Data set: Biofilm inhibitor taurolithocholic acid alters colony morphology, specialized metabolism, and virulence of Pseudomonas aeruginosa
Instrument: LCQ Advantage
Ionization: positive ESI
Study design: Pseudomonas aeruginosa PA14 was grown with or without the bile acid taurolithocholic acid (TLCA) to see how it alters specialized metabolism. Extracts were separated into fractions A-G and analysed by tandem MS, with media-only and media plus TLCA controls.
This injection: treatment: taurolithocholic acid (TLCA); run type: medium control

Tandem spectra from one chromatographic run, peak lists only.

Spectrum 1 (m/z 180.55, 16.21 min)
strong (>30%): 148.43 162.68 180.87
medium (5-30%): 104.67 122.71 124.74 146.98 152.18 166.64
weak (<5%): 112.41

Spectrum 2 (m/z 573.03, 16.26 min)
strong (>30%): 459.00 483.84 492.42 536.41 539.30 540.82 550.70 558.23 561.38 573.23

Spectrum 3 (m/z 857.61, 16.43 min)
strong (>30%): 442.81 604.60 653.63 698.35 741.60 743.44 791.56 793.24 802.83 832.33

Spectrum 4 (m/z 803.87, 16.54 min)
strong (>30%): 412.96
medium (5-30%): 315.88 383.50 477.16 534.44 613.32 654.63 740.83 759.78 785.11

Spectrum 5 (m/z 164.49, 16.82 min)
strong (>30%): 105.63 131.28 132.56 137.07 164.73
medium (5-30%): 106.44 119.82 149.49 150.61

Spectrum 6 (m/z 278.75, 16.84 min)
strong (>30%): 148.82 166.48 204.21 216.82
medium (5-30%): 149.43 189.09 205.00 222.49 264.55 278.80

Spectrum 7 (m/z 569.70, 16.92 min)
strong (>30%): 327.31 330.79 356.97 535.07 541.82
medium (5-30%): 347.40 490.05 507.09 519.66 549.16

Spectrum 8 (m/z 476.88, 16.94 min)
strong (>30%): 349.81 354.50 397.57 413.96 467.62
medium (5-30%): 292.25 348.40 379.86 381.09 449.01

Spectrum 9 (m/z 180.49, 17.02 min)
strong (>30%): 104.89 162.76 180.38
medium (5-30%): 133.55 148.35 149.12 152.40 161.74 165.70
weak (<5%): 122.56

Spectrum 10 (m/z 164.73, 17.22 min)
strong (>30%): 132.47 150.33
medium (5-30%): 104.61 106.69 118.57 130.33 146.68 148.12
weak (<5%): 138.54 149.25

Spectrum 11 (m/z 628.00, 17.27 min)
strong (>30%): 428.93 493.83 564.90 569.33 589.74 609.78 628.19
medium (5-30%): 321.96 405.70 543.15

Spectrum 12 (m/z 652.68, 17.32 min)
strong (>30%): 342.05 362.10 440.05 605.78 609.39
medium (5-30%): 425.32 567.89 608.54 634.81

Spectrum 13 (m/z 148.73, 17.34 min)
strong (>30%): 116.50 134.55
medium (5-30%): 104.62 115.69 129.88 148.78
weak (<5%): 58.71 84.75 105.75 132.80

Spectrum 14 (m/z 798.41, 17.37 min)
strong (>30%): 594.08 622.74 628.10 678.40 684.23 711.95 765.37 767.28
medium (5-30%): 663.06 753.10

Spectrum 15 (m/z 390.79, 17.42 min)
strong (>30%): 148.89 166.64 278.60
medium (5-30%): 260.31
weak (<5%): 112.50 162.85 180.66 257.53 259.27 277.45

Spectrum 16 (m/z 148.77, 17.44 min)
strong (>30%): 116.53
medium (5-30%): 104.73 107.00 129.82 134.53 148.84
weak (<5%): 101.72 115.17 115.87 133.13

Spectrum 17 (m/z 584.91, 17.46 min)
strong (>30%): 264.00 289.09 400.59 563.32 566.99 583.39 584.63
medium (5-30%): 208.76 485.45 538.83

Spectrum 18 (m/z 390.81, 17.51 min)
strong (>30%): 148.90 166.64 278.66
medium (5-30%): 180.51 260.45
weak (<5%): 112.54 120.89 162.94 258.45 259.83

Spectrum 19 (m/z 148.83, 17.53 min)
strong (>30%): 116.58 148.80
medium (5-30%): 129.59 133.65 134.52
weak (<5%): 84.65 104.69 120.46

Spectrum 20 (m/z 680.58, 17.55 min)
strong (>30%): 216.61 254.14 370.40 372.63 377.29 386.33 400.15 680.35
medium (5-30%): 640.83 661.51

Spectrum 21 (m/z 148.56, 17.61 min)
strong (>30%): 116.51 134.30
medium (5-30%): 101.24 115.72 129.61 130.59 148.60
weak (<5%): 71.99 89.93 104.93

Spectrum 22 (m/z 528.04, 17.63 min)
strong (>30%): 246.18 300.32 304.84 315.25 332.53 380.50 399.74 461.89 513.20
medium (5-30%): 371.85

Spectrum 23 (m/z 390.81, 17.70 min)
strong (>30%): 148.88 166.67 278.66
medium (5-30%): 260.35
weak (<5%): 112.06 112.68 162.84 165.86 180.71 272.27

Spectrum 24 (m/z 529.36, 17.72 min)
strong (>30%): 206.57 298.04 301.81 303.56 329.06 469.86 492.93 508.89 513.58 519.78

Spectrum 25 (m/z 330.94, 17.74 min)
strong (>30%): 294.93
medium (5-30%): 184.83 202.88 252.70 276.90 312.17 312.86 314.58 330.82
weak (<5%): 318.59

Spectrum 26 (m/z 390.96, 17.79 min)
strong (>30%): 148.90 166.65 278.67
medium (5-30%): 260.31 277.78
weak (<5%): 112.64 162.75 180.53 259.54 300.88

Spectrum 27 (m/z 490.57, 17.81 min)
strong (>30%): 234.88 266.62 307.50 378.60 388.04 440.77 455.34 473.49
medium (5-30%): 278.71 461.78

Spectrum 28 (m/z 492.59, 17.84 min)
strong (>30%): 234.72 313.59 353.36 366.54 379.96 397.10 404.90 418.37 492.23 492.92

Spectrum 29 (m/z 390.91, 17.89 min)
strong (>30%): 148.88 166.67 278.67
medium (5-30%): 180.53 259.83 260.50
weak (<5%): 112.64 150.07 162.95 277.99

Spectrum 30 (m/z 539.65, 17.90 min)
strong (>30%): 255.81 276.13 280.88 292.02 305.01 305.77 358.64 404.21 416.69 437.54
